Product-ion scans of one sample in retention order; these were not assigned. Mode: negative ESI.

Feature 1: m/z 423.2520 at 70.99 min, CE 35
255.2953 100.0

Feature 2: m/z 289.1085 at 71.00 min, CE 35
189.0899 3.0
199.1734 5.7
201.1928 43.3
217.1979 45.8
227.1648 19.7
245.1767 70.4
271.2418 100.0

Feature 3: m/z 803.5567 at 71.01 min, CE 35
472.3839 3.1
566.4378 2.3
611.0528 2.0
743.3965 100.0
757.0756 3.7
759.2189 2.4
785.4085 2.7

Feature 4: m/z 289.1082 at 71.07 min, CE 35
189.2408 3.1
199.1913 5.1
201.1541 37.9
217.2371 52.1
227.1135 15.2
245.1811 62.8
271.2223 100.0

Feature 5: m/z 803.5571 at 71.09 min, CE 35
377.2068 2.2
458.1157 2.7
571.4453 2.5
611.2654 2.6
625.2609 2.6
718.7196 2.1
743.4819 100.0
757.6758 3.9
758.9930 2.3
785.3781 6.2

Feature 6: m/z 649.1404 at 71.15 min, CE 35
257.1371 3.0
275.1525 6.6
373.3167 2.2
588.9723 3.0
589.7103 2.0
605.1016 100.0
612.3298 2.2
631.2999 2.0

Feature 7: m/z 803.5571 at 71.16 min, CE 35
673.0857 5.4
743.4068 100.0
757.5714 3.0
774.0214 2.2

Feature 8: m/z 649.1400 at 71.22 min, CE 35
257.0977 3.6
274.0147 3.0
275.2587 4.0
313.1018 2.9
605.2353 100.0
606.3441 4.1
625.5396 2.6
629.2735 2.3

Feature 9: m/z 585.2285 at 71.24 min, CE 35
361.3342 3.7
497.2346 53.5
539.7048 3.4
540.7823 33.7
541.3983 100.0
567.3447 5.1

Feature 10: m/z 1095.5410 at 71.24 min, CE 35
309.2080 3.9
327.1910 6.1
397.2168 4.3
415.3882 3.8
605.2098 2.0
707.1998 16.5
725.3599 4.9
733.4066 4.6
751.2628 4.0
839.1892 9.7
851.1820 3.0
857.5685 7.8
963.4974 39.7
989.5325 44.4
990.5504 4.7
1007.4656 100.0
1008.2635 2.5
1030.9480 2.1
1033.6227 7.6
1051.4476 36.5
1063.1694 2.0
1076.5474 4.5
1077.4109 87.9

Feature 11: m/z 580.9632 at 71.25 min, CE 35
168.9253 24.5
254.7370 10.4
269.2692 10.9
281.2409 30.0
284.9524 21.0
318.9916 22.9
331.0938 85.4
379.1644 9.6
381.1691 100.0
382.0998 9.5
441.4712 11.3
456.9956 14.5
465.3791 12.9
487.4432 9.1
488.2766 19.2
506.3084 31.2
512.2960 9.1
517.0017 21.6
518.1271 20.0
519.0178 7.7
520.2751 37.4
534.9901 14.2
537.5464 28.2
542.6306 7.8
544.0392 21.5
545.2945 10.0
546.3721 10.8
562.1423 15.5

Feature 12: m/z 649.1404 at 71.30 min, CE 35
311.9523 2.1
562.8670 4.9
571.0609 3.0
572.9921 2.1
604.2920 7.7
605.1627 100.0
612.2900 2.4
629.0779 2.8
630.3569 2.2

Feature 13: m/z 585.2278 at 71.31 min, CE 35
361.3801 2.7
496.8345 12.6
497.4737 36.8
540.4370 13.9
541.3268 100.0

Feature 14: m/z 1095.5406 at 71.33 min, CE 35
327.1905 10.0
353.3483 3.3
397.0204 3.2
499.4780 2.6
545.1883 3.2
689.2830 3.5
707.2872 9.1
725.2823 8.8
733.5010 3.5
751.5863 5.0
813.2684 5.8
839.3945 7.7
857.4236 2.5
945.6608 4.3
955.5532 3.7
963.4585 27.3
967.4531 6.1
971.3014 2.1
974.3215 2.3
975.4841 2.2
989.4539 60.7
990.4722 2.8
1007.5234 94.3
1033.5565 5.1
1050.8148 6.4
1051.4448 34.7
1076.8002 3.3
1077.4362 100.0

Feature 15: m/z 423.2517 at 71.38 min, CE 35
255.2102 100.0

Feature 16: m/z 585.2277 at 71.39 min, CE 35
361.1681 2.4
496.7688 6.6
497.4043 34.4
541.2156 100.0
567.0724 2.4

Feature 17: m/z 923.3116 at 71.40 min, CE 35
351.1993 4.3
354.2092 3.6
371.0871 2.8
501.1454 2.7
519.3438 8.5
549.2265 3.8
551.2023 7.8
567.1846 18.7
699.1979 4.3
726.1529 3.6
727.1616 40.5
729.2103 12.7
730.2552 2.9
747.2845 29.6
781.2203 14.2
875.1542 58.9
879.4412 2.6
887.3359 9.7
904.7445 12.2
905.3643 100.0

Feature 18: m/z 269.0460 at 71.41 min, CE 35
107.0423 2.7
116.9051 4.1
149.0045 14.4
151.0285 12.4
159.0805 4.5
181.1716 8.3
183.0718 10.8
185.1017 3.5
196.0601 2.5
197.0170 12.8
201.0599 20.2
202.1797 2.9
205.2414 6.1
207.1682 6.5
223.0476 9.4
224.1919 10.9
225.0900 100.0
227.0048 17.7
239.2916 3.9
240.9295 4.2
254.0197 3.2

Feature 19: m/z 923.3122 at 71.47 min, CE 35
371.3397 2.3
501.1585 3.0
519.2187 7.0
533.0703 3.3
549.3911 6.2
551.1711 4.0
567.2393 9.1
699.2534 5.9
711.2239 3.2
715.3110 2.4
725.6526 2.2
727.1558 36.0
729.2744 12.0
741.2200 4.6
747.2442 45.7
781.1693 17.6
875.1672 45.8
879.1268 2.5
887.2951 8.4
905.1607 100.0

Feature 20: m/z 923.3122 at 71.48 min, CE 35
351.2560 3.3
353.1102 2.9
356.2886 2.1
371.1924 2.7
550.0583 3.2
552.3577 2.3
567.1324 2.1
568.2964 8.2
606.2214 3.5
700.3192 3.4
726.1490 2.7
727.2798 13.5
728.2489 33.6
729.2975 3.3
730.1570 10.4
747.3863 7.3
748.2167 31.1
781.4833 3.6
782.2804 18.4
876.1794 52.4
888.2142 6.6
906.1450 100.0

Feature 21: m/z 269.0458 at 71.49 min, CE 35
149.0308 29.9
150.9819 19.9
179.0716 2.5
181.0347 16.2
182.9071 16.0
197.1438 10.5
200.9898 20.9
223.0878 13.2
224.0719 9.5
225.1091 100.0
226.0979 10.7
227.0284 24.3
239.9107 7.2
241.1162 5.4
251.1705 20.8
253.3149 2.6
253.9490 3.6

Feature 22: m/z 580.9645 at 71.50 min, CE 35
169.1450 25.8
193.1638 13.5
281.0472 100.0
283.2764 13.5
286.0560 20.2
331.0510 96.3
333.1431 10.4
335.1087 15.2
347.2236 10.4
381.0517 68.9
415.1374 11.9
431.0342 30.6
446.6843 16.7
455.4324 12.4
467.6565 15.5
485.5311 14.7
488.0733 9.9
488.6833 12.8
494.1849 14.8
506.3115 26.1
516.9022 17.2
534.3660 44.7
535.0427 35.5
536.4957 20.7
537.4045 14.3
558.1252 15.2
562.5568 16.5
563.3992 17.4

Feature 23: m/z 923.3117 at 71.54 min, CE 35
371.2999 3.3
501.2010 2.6
519.1646 6.4
533.0640 2.5
549.2639 4.6
551.3486 5.8
567.2128 12.3
605.2505 2.1
681.2261 6.0
699.1976 2.7
709.0237 2.3
711.1630 5.9
726.6375 7.4
727.2812 49.4
729.2236 16.2
747.2990 43.7
781.2505 18.2
831.3742 2.8
861.3147 2.3
875.3003 51.1
879.1653 2.7
887.2818 6.9
905.1675 100.0

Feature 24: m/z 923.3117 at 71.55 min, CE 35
340.2469 2.4
502.2513 2.0
519.2773 3.4
549.2850 4.7
550.7378 4.5
552.4212 2.1
567.1474 7.2
568.2307 6.7
668.1673 2.8
682.3468 2.5
700.2824 3.6
711.8329 3.1
712.4990 2.6
727.3033 20.3
728.2275 41.1
729.1732 4.6
730.2980 11.2
742.2837 3.3
747.1445 13.3
748.2057 35.7
781.5392 5.4
782.2552 17.2
832.2422 2.2
876.1916 51.7
888.2968 8.6
905.1915 9.2
906.2040 100.0
906.8108 2.4

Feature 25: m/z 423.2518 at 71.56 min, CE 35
167.1231 100.0
184.9167 42.7
223.2657 6.4
282.8705 5.9
291.1401 7.3
309.0726 2.9
319.0711 8.8
325.3338 8.9
341.3455 11.6
343.3387 4.2
355.4313 4.4
359.1666 7.0
361.3913 4.2
363.1365 3.2
364.3333 8.2
365.2434 15.2
377.2261 5.8
377.9807 8.5
385.1982 5.9
386.9763 3.4
395.2061 17.2
401.3078 3.4
405.4626 14.1
407.4046 10.8
408.1869 4.2
418.8905 3.1

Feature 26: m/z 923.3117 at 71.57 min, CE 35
308.9739 3.4
351.9698 3.8
371.1381 3.9
373.4253 3.2
551.4043 5.0
552.6138 4.2
553.4731 8.3
567.3090 7.3
569.4152 3.9
683.4086 4.0
699.2331 3.0
701.2990 3.1
715.4582 5.4
727.4172 8.6
728.1490 12.9
729.1664 39.5
729.9088 3.0
731.0662 8.2
747.4387 5.8
748.2814 14.8
749.1844 27.2
782.3118 3.7
783.2592 14.0
863.1513 5.2
877.2812 55.8
881.2247 6.2
889.0706 5.6
907.1903 100.0

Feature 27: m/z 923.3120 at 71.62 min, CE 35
278.1624 2.4
372.0604 2.2
501.1447 2.6
502.2610 4.5
520.3492 2.4
549.3909 3.6
550.3397 4.2
552.3427 2.8
566.9951 7.2
568.0699 5.4
698.4472 2.3
700.4890 2.2
712.1793 4.2
716.4209 2.4
727.2460 18.4
728.3041 48.6
729.2080 5.3
730.2065 12.1
747.3483 15.6
748.3260 36.4
781.2375 7.5
782.2335 17.0
862.5002 2.4
875.6644 5.3
876.3824 38.2
888.2802 7.7
906.1802 100.0

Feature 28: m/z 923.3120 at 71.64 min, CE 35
340.2521 5.5
503.3581 3.5
504.0753 4.1
519.1688 3.1
521.2628 4.2
535.4600 5.4
551.1575 11.4
554.8938 2.9
567.2053 3.1
568.2545 8.2
569.1680 12.8
698.4290 4.0
699.3401 3.4
700.9087 4.0
725.9109 6.4
727.3741 12.6
728.2372 16.0
729.1890 47.4
748.1123 14.0
749.3054 41.1
782.1069 3.3
783.2927 19.8
877.2050 65.3
889.3510 9.6
893.2110 4.5
907.1323 100.0
907.7504 7.8
910.0821 9.7

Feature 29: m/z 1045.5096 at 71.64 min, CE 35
309.1492 100.0
426.0922 4.3
437.2255 2.8
607.8165 7.2
682.4766 5.1
721.5582 30.5
769.6233 6.5
772.5091 30.4
806.9850 4.7
909.7181 12.0
915.3590 7.6
923.5486 17.8
947.4219 8.8
957.7584 30.3
961.1101 10.5
965.2510 4.3
977.4985 26.3
981.0022 46.4
983.5297 33.3
985.3972 17.9
999.2368 9.1
1001.2281 22.4
1027.2046 36.4
1027.8552 8.7

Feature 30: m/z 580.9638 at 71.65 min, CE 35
219.0005 12.1
268.9794 19.2
270.1551 4.0
281.0227 100.0
286.0574 19.9
318.7794 6.7
330.9611 45.9
357.1321 5.7
381.1994 20.2
431.1376 27.6
432.3141 4.3
447.2849 5.4
480.5717 7.6
481.7305 5.8
485.2962 5.7
488.3498 4.9
491.2802 4.3
494.9111 8.1
497.0516 13.2
513.1030 12.2
516.8420 5.2
535.5621 5.0
536.6133 11.0
537.2286 9.9
545.3741 7.3
553.1710 6.3
562.0666 33.8
563.0772 7.0

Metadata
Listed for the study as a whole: Petroselinum crispum, blank sample
MS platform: LTQ-FT (Thermo Fisher Scientific)
This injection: cultivar: Paramount; organism: Petroselinum crispum; treatment: greenhouse grown, 15N labeled
Dataset: LC-MS analysis of parsley
Repository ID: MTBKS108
